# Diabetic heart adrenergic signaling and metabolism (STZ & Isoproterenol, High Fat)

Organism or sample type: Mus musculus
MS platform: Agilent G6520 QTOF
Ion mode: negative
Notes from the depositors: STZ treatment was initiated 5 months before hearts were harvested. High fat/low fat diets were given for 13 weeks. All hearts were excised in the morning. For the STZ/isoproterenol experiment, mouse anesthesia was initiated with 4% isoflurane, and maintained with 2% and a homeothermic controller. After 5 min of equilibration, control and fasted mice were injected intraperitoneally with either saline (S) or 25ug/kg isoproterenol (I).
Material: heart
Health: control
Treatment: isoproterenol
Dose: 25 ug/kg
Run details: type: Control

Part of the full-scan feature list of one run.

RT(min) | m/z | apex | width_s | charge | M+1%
6.19 | 901.490 | 8.9e2 | 17 | - | -
6.19 | 247.032 | 7.9e2 | 34 | - | -
6.21 | 155.099 | 1.2e3 | 26 | - | -
6.21 | 329.233 | 1.0e3 | 11 | - | -
6.22 | 92.922 | 1.2e3 | 57 | - | -
6.22 | 256.077 | 1.1e3 | 27 | - | -
6.24 | 919.592 | 9.2e2 | 54 | - | -
6.25 | 752.444 | 9.8e2 | 15 | - | -
6.25 | 197.068 | 9.5e2 | 49 | - | -
6.25 | 243.038 | 7.6e2 | 8 | - | -
6.27 | 697.438 | 8.7e2 | 24 | - | -
6.29 | 110.970 | 1.8e3 | 18 | - | -
6.30 | 292.061 | 2.1e3 | 14 | - | -
6.30 | 131.054 | 8.2e2 | 9 | - | -
6.34 | 249.134 | 2.8e3 | 39 | - | -
6.34 | 159.094 | 1.7e3 | 21 | - | -
6.34 | 737.501 | 1.2e3 | 10 | - | -
6.34 | 171.093 | 1.1e3 | 20 | - | -
6.34 | 158.975 | 8.8e2 | 40 | - | -
6.34 | 204.029 | 7.9e2 | 30 | - | -
6.35 | 908.539 | 1.1e3 | 38 | - | -
6.35 | 239.067 | 9.4e2 | 14 | - | -
6.35 | 727.499 | 8.5e2 | 9 | - | -
6.37 | 810.498 | 8.3e2 | 44 | - | -
6.39 | 882.501 | 3.3e3 | 52 | - | -
6.39 | 870.549 | 1.5e3 | 18 | - | -
6.39 | 256.081 | 1.1e3 | 18 | - | -
6.42 | 379.077 | 3.6e3 | 119 | - | -
6.42 | 695.442 | 1.2e3 | 40 | 1 | 58
6.42 | 1159.957 | 1.1e3 | 206 | - | -
6.42 | 842.924 | 8.8e2 | 11 | - | -
6.42 | 691.952 | 8.0e2 | 17 | - | -
6.44 | 284.254 | 1.0e3 | 44 | - | -
6.44 | 318.085 | 9.8e2 | 12 | - | -
6.44 | 329.242 | 8.4e2 | 8 | - | -
6.44 | 221.063 | 8.1e2 | 18 | - | -
6.45 | 907.520 | 1.6e3 | 15 | - | -
6.45 | 798.514 | 9.6e2 | 16 | - | -
6.45 | 828.522 | 9.1e2 | 19 | - | -
6.45 | 847.590 | 8.9e2 | 11 | - | -
